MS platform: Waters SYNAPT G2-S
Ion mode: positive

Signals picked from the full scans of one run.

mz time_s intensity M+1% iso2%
731.1248 641 4.4e3 - -
716.6106 644 4.5e3 - -
684.2620 644 4.3e3 - -
708.7786 644 4.1e3 - -
794.5106 644 4.0e3 - -
759.9737 648 4.2e3 - -
795.9068 648 4.1e3 - -
798.5058 653 4.5e3 - -
730.9586 653 4.5e3 - -
817.3145 653 4.0e3 - -
783.9048 653 3.3e3 - -
808.3074 656 4.4e3 - -
750.4739 656 4.2e3 - -
740.9625 656 4.1e3 - -
693.9388 656 4.1e3 - -
756.4634 656 3.9e3 - -
814.5043 656 3.9e3 - -
691.2729 656 3.7e3 - -
748.8833 661 4.3e3 - -
777.8991 661 4.1e3 - -
753.2814 661 4.1e3 - -
676.4314 661 3.9e3 - -
709.8614 661 3.7e3 - -
687.2519 661 3.5e3 - -
694.7685 661 3.5e3 - -
680.0890 661 3.4e3 - -
717.3012 661 3.2e3 - -
742.6322 661 2.8e3 - -
740.0801 665 4.6e3 - -
732.0629 665 4.4e3 - -
733.2842 665 4.2e3 - -
782.2870 665 4.2e3 - -
669.4323 665 4.1e3 - -
714.6524 665 3.9e3 - -
732.2639 670 4.4e3 - -
672.4239 670 4.3e3 - -
797.5179 670 4.2e3 - -
782.0911 670 3.7e3 - -
751.8851 670 3.5e3 - -
739.6767 670 3.3e3 - -
781.6974 670 3.1e3 - -
678.4367 670 3.1e3 - -
755.9837 670 3.1e3 - -
849.5440 673 4.4e3 - -
784.3045 673 4.1e3 - -
764.2773 673 3.9e3 - -
751.6793 673 3.8e3 - -
735.2590 673 3.4e3 - -
745.6297 673 3.2e3 - -
785.4842 677 4.6e3 - -
788.5152 677 4.3e3 - -
762.4857 677 4.1e3 - -
705.6419 677 3.9e3 - -
638.4028 677 3.9e3 - -
717.6444 677 3.8e3 - -
655.4070 677 3.7e3 - -
657.4130 677 3.6e3 - -
785.0918 677 3.5e3 - -
742.9673 677 3.3e3 - -
838.5418 677 3.1e3 - -
714.1133 677 2.8e3 - -
795.5099 682 4.5e3 - -
721.6111 682 4.0e3 - -
818.5268 682 3.8e3 - -
674.4305 682 3.6e3 - -
696.9361 682 3.3e3 - -
714.2787 682 3.3e3 - -
710.6203 682 3.2e3 - -
704.8561 682 3.1e3 - -
772.8882 682 3.1e3 - -
748.4636 685 4.5e3 - -
705.9486 685 3.9e3 - -
770.4979 685 3.9e3 - -
734.0736 685 3.4e3 - -
731.1159 685 3.3e3 130 -
828.5343 685 3.2e3 - -
664.9211 685 3.2e3 - -
715.4421 685 2.9e3 - -
792.7031 685 2.9e3 - -
766.4770 685 2.7e3 - -
745.0877 685 2.2e3 - -
679.9271 685 2.1e3 - -
712.4492 690 4.6e3 - -
767.2840 690 4.3e3 - -
650.4079 690 3.9e3 - -
713.2892 690 3.4e3 - -
733.8765 690 3.2e3 - -
666.4204 690 2.9e3 - -
746.0828 690 2.8e3 - -
692.1001 690 2.7e3 - -
691.4300 694 4.4e3 - -
688.4419 694 3.5e3 - -
737.0747 694 3.5e3 - -
746.6707 694 3.3e3 - -
690.4333 694 3.2e3 - -
682.2614 694 3.1e3 - -
834.5293 694 2.9e3 - -
705.2855 694 2.8e3 - -
716.6636 694 2.7e3 - -
713.7812 694 2.7e3 - -
